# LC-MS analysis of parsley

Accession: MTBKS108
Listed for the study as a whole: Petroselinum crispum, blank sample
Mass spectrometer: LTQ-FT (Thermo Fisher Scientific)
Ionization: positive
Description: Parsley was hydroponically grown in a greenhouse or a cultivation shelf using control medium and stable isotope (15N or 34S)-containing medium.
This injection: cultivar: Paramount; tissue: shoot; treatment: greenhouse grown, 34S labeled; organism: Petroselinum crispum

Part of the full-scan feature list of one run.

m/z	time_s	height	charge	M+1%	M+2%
409.2469	594	5.3e4	-	-	-
192.0611	594	5.2e4	-	-	-
381.0236	594	5.1e4	-	-	-
789.2524	594	5.0e4	-	-	-
502.2549	594	4.7e4	-	-	-
649.9552	594	4.5e4	-	-	-
382.4486	594	3.9e4	-	-	-
356.4395	594	3.8e4	-	-	-
334.8392	594	3.7e4	-	-	-
394.9732	594	3.6e4	-	-	-
285.9717	594	3.2e4	-	-	-
315.7054	594	3.1e4	-	-	-
480.4105	596	9.5e4	-	-	-
736.6290	596	8.8e4	-	-	-
849.9509	596	7.2e4	-	-	-
447.4273	596	5.5e4	-	-	-
441.9804	596	4.8e4	-	-	-
1004.4786	596	4.6e4	-	-	-
381.0202	596	4.4e4	-	-	-
409.2414	596	4.2e4	-	-	-
390.4368	596	3.5e4	-	-	-
243.0003	596	3.3e4	-	-	-
315.7011	596	3.1e4	-	-	-
334.8345	596	3.1e4	-	-	-
273.9542	596	2.8e4	-	-	-
299.0034	596	2.6e4	-	-	-
552.4725	598	8.0e4	-	-	-
296.9704	598	7.6e4	-	-	-
208.0393	598	5.5e4	-	-	-
526.1563	598	5.3e4	-	-	-
167.0128	598	4.5e4	-	-	-
234.9611	598	4.3e4	-	-	-
356.4438	598	4.2e4	-	-	-
266.0168	598	4.1e4	-	-	-
480.4042	598	3.7e4	-	-	-
334.8426	598	3.1e4	-	-	-
552.4608	598	3.1e4	-	-	-
613.8712	600	9.9e4	-	-	-
480.4234	600	8.3e4	-	-	-
1104.9371	600	7.7e4	-	-	-
